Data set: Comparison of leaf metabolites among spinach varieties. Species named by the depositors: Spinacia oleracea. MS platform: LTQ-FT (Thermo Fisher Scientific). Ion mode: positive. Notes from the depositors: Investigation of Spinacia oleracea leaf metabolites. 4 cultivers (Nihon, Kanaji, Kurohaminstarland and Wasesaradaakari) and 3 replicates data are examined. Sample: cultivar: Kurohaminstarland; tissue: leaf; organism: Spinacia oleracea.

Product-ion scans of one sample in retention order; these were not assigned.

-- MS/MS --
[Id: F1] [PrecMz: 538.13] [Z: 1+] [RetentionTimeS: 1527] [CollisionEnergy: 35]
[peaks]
361.07: 54
362.06: 100

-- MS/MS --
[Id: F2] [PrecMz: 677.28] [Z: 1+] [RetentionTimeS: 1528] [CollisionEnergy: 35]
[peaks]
307.33: 8
338.98: 11
340.25: 9
355.11: 8
389.09: 7
408.41: 18
409.42: 9
428.98: 12
440.28: 8
457.13: 32
501.08: 20
502.11: 7
512.23: 5
519.89: 12
556.98: 17
558.40: 25
559.92: 28
561.04: 9
567.27: 7
568.34: 18
573.16: 37
580.40: 21
587.26: 22
593.00: 10
596.49: 7
603.73: 82
619.78: 13
627.12: 33
643.83: 19
645.22: 66
649.10: 18
652.94: 18
657.97: 20
659.18: 100
665.73: 9
666.84: 61

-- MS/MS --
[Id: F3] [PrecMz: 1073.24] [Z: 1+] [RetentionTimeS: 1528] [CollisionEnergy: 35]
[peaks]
761.23: 100

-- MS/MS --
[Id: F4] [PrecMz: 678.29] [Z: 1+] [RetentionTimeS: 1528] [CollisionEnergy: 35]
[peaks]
307.09: 8
313.18: 5
336.39: 9
340.30: 13
353.56: 10
363.88: 5
370.16: 10
373.06: 4
376.43: 4
470.54: 10
502.12: 8
506.99: 6
520.48: 5
522.80: 7
539.45: 11
544.45: 9
549.08: 13
553.38: 10
575.79: 17
586.25: 8
587.99: 4
604.91: 9
615.80: 11
623.74: 18
628.17: 13
642.50: 11
643.34: 6
644.34: 10
646.03: 22
647.97: 6
654.74: 26
656.38: 13
659.96: 100
666.87: 10
667.95: 18
668.91: 8

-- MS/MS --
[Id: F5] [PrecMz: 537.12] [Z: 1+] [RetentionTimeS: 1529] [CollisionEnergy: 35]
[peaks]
361.12: 100

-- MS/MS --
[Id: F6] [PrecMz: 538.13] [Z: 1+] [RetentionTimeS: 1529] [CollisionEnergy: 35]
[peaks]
361.11: 100
362.12: 81

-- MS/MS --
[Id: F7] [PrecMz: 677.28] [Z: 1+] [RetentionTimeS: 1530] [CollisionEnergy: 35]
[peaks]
213.32: 7
247.20: 7
269.04: 6
305.32: 22
325.07: 6
342.14: 7
388.21: 7
454.35: 9
454.98: 8
462.35: 8
465.35: 8
470.37: 7
474.08: 10
485.34: 10
501.29: 12
504.51: 7
514.76: 11
520.16: 19
521.84: 8
522.77: 42
530.57: 11
561.24: 14
596.71: 9
601.50: 19
609.41: 18
615.50: 20
617.43: 38
623.99: 37
627.29: 59
641.49: 23
643.21: 36
645.10: 100
649.71: 27
654.21: 57
659.09: 56
662.40: 11

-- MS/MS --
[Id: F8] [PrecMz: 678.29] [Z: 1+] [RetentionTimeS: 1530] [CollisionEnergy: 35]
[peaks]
196.05: 5
208.94: 16
234.19: 5
270.26: 5
298.84: 10
364.31: 21
377.15: 7
392.33: 10
430.46: 27
431.38: 7
502.34: 23
516.01: 18
517.29: 19
521.48: 8
523.38: 16
532.34: 9
537.85: 5
551.28: 24
585.92: 16
586.57: 22
597.12: 31
603.57: 12
604.48: 52
616.44: 7
628.16: 100
631.30: 4
634.44: 26
645.70: 69
646.43: 52
650.11: 62
655.10: 32
656.46: 22
659.61: 39
660.28: 71
660.96: 24
669.64: 24

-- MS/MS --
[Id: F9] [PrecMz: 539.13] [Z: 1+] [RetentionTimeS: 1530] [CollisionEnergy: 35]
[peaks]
361.07: 54
362.14: 77
363.12: 100

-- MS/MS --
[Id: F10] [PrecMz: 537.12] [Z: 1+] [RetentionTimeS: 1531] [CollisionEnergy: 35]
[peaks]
361.11: 100

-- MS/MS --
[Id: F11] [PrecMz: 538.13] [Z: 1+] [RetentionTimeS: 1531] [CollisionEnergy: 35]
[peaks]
361.16: 64
362.13: 100

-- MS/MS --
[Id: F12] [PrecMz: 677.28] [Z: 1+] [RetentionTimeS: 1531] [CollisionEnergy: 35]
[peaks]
280.38: 6
297.32: 4
303.17: 5
312.72: 4
323.43: 4
335.35: 5
338.55: 7
370.94: 5
385.30: 4
399.41: 6
408.53: 13
420.89: 11
462.42: 12
500.96: 4
506.21: 6
509.12: 5
514.84: 6
520.33: 11
522.55: 10
549.31: 10
558.40: 8
561.71: 8
571.18: 9
579.01: 5
597.07: 3
601.80: 25
608.29: 4
609.10: 7
627.28: 37
633.28: 6
640.97: 27
641.74: 8
644.27: 5
645.26: 59
659.10: 100
660.05: 26

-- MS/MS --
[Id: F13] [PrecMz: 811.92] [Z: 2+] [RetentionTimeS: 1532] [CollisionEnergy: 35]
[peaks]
308.26: 3
666.19: 8
666.98: 9
679.79: 8
680.67: 53
681.43: 8
683.01: 2
722.81: 5
723.47: 13
728.63: 7
736.57: 25
737.36: 100
738.59: 3
788.94: 26
793.79: 6
794.53: 9
802.56: 2
995.42: 4
996.45: 3
1065.56: 3
1066.47: 6
1067.45: 5
1164.50: 5
1165.47: 12
1166.42: 13
1167.54: 2
1222.55: 5
1223.50: 6

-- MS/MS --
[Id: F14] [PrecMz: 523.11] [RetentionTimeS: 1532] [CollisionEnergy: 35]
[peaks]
347.07: 100
361.15: 5

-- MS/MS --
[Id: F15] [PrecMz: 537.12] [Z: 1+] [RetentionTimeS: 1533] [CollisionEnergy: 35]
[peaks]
361.15: 100

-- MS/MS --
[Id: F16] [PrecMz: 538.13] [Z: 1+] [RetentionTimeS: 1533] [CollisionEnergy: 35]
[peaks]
361.15: 100
362.14: 82

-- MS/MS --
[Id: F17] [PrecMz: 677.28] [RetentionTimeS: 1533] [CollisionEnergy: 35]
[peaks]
303.14: 7
321.35: 3
393.19: 3
429.16: 3
449.28: 4
466.10: 3
469.76: 5
494.35: 3
501.07: 4
505.96: 3
508.49: 3
514.77: 4
519.92: 11
525.84: 4
530.26: 20
540.08: 4
563.28: 3
566.23: 4
587.19: 7
588.89: 4
590.70: 7
597.16: 6
601.47: 10
605.19: 3
609.21: 9
612.21: 6
617.19: 6
619.14: 4
621.03: 5
627.18: 52
641.20: 24
645.11: 100
647.02: 13
649.12: 10
659.00: 74
659.72: 41

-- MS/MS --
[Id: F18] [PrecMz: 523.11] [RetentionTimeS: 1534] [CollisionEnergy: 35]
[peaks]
347.06: 100
361.11: 6

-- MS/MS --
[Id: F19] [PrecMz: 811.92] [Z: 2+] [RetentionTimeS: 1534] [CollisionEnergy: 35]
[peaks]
308.10: 3
538.37: 2
666.23: 7
667.02: 16
680.54: 70
681.35: 14
723.33: 22
728.05: 6
728.81: 3
736.66: 40
737.42: 100
738.51: 2
788.75: 23
789.38: 7
794.04: 13
794.94: 3
802.37: 3
994.42: 2
995.39: 3
996.51: 4
1065.47: 2
1066.44: 5
1067.42: 6
1164.46: 8
1165.51: 17
1166.55: 17
1167.57: 3
1221.57: 3
1222.51: 5
1223.49: 8
1224.58: 3
1360.56: 2

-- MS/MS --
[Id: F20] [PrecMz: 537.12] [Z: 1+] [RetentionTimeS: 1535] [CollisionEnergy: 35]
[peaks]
361.08: 100

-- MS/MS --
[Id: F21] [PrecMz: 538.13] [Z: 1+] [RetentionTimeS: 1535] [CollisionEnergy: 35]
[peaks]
361.14: 100
362.11: 60

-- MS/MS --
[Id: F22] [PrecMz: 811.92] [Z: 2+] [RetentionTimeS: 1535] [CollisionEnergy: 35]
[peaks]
308.27: 4
439.16: 2
666.11: 7
666.93: 14
680.14: 22
680.96: 56
722.44: 3
723.27: 14
723.91: 5
727.55: 2
728.48: 8
736.80: 54
737.50: 100
738.39: 3
788.78: 21
789.46: 5
794.05: 12
802.37: 3
995.38: 3
996.51: 4
1065.41: 3
1066.44: 6
1067.48: 5
1164.70: 8
1165.51: 14
1166.51: 22
1167.50: 3
1221.48: 3
1222.75: 5
1223.61: 6
1224.53: 2

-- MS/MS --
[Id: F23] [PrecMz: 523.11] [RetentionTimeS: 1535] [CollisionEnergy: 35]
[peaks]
347.13: 100
361.16: 5

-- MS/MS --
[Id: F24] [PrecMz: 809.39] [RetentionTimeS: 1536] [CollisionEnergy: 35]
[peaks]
379.13: 14
396.11: 16
445.01: 12
489.64: 22
535.77: 9
599.24: 10
633.18: 17
646.36: 13
647.42: 12
664.32: 15
668.30: 20
680.38: 34
683.32: 6
698.36: 8
700.28: 25
700.91: 14
711.92: 6
714.88: 20
733.50: 13
735.53: 22
738.57: 28
743.03: 17
751.18: 7
756.76: 25
764.26: 7
765.69: 30
774.43: 7
776.24: 7
779.84: 98
780.50: 100
781.41: 80
790.31: 30
791.36: 42
792.33: 30
797.50: 19
800.40: 11

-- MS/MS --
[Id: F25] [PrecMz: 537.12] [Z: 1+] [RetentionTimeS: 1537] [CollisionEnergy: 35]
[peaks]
361.14: 100

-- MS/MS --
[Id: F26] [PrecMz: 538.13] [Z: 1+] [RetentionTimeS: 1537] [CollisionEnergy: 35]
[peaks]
361.09: 100
362.07: 49

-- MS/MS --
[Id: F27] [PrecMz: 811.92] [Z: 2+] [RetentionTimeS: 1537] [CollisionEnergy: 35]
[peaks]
308.18: 3
439.13: 2
666.12: 8
666.97: 14
680.07: 23
680.80: 42
681.46: 10
715.50: 2
722.64: 5
723.52: 15
728.30: 8
736.68: 41
737.43: 100
738.42: 4
788.75: 20
789.41: 6
794.15: 10
802.40: 3
994.43: 3
995.43: 4
996.49: 4
1065.52: 3
1066.41: 5
1067.42: 6
1164.47: 5
1165.53: 11
1166.51: 16
1167.62: 3
1221.56: 3
1222.76: 8
1223.62: 4
1224.55: 4

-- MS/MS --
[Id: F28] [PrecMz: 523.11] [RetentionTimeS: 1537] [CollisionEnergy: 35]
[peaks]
347.12: 100
361.23: 3

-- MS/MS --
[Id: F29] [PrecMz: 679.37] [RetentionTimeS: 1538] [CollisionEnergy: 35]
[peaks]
285.24: 17
395.35: 57
413.31: 23
431.31: 100
464.31: 2
507.91: 2
522.03: 5
593.23: 2
617.31: 16
629.13: 4
643.00: 6
647.19: 15
661.11: 10
668.25: 2

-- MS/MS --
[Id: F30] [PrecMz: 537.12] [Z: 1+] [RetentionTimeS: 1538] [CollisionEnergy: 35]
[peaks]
361.09: 100

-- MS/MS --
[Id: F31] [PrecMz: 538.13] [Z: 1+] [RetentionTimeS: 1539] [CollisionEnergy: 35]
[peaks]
361.13: 55
362.11: 100

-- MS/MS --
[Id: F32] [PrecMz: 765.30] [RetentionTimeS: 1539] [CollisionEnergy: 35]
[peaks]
401.13: 3
532.22: 3
550.26: 14
576.12: 28
594.12: 4
608.15: 100
647.32: 2
673.14: 4
679.17: 2
689.21: 6
697.13: 6
705.15: 7
715.15: 10
729.09: 43
733.15: 61
747.10: 11
748.11: 2

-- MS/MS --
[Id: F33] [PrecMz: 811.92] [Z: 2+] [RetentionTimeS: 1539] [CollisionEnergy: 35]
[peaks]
308.36: 5
456.31: 2
666.21: 11
666.96: 11
671.91: 3
680.25: 27
681.04: 38
722.61: 5
723.59: 18
728.47: 3
736.69: 41
737.49: 100
738.49: 3
788.93: 24
789.87: 3
794.12: 8
802.74: 4
995.53: 3
996.52: 2
1065.49: 2
1066.47: 5
1067.57: 5
1164.46: 7
1165.58: 11
1166.48: 14
1167.52: 3
1222.52: 3
1223.56: 7

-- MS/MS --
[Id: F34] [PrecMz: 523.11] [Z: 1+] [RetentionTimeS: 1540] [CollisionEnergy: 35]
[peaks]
347.10: 100

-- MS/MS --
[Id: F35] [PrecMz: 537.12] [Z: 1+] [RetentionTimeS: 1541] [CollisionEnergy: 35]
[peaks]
361.13: 100

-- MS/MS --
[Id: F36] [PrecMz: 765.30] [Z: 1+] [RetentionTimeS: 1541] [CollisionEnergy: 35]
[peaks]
445.19: 3
550.26: 14
576.18: 33
593.93: 4
608.07: 100
673.19: 5
689.26: 5
697.28: 6
705.15: 6
715.11: 13
729.18: 42
733.15: 61
747.06: 11

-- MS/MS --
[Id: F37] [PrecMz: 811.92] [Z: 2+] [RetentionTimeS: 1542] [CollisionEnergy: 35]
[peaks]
308.25: 2
555.17: 2
666.03: 6
667.02: 15
680.10: 25
680.91: 50
682.05: 2
723.20: 20
724.05: 3
728.08: 3
728.83: 2
736.64: 35
737.36: 100
738.01: 30
788.81: 20
789.42: 5
794.19: 13
802.45: 2
995.41: 3
996.43: 3
1065.44: 5
1066.40: 4
1067.49: 5
1164.57: 6
1165.54: 13
1166.55: 18
1167.67: 2
1222.51: 7
1223.49: 9
1224.60: 3

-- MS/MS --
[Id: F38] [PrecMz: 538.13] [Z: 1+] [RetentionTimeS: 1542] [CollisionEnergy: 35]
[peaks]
347.16: 2
361.07: 100
362.08: 72

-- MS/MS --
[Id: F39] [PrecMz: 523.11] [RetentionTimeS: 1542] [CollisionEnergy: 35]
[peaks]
347.07: 100

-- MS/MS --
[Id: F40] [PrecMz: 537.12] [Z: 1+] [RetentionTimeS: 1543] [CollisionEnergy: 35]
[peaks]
347.08: 3
361.11: 100
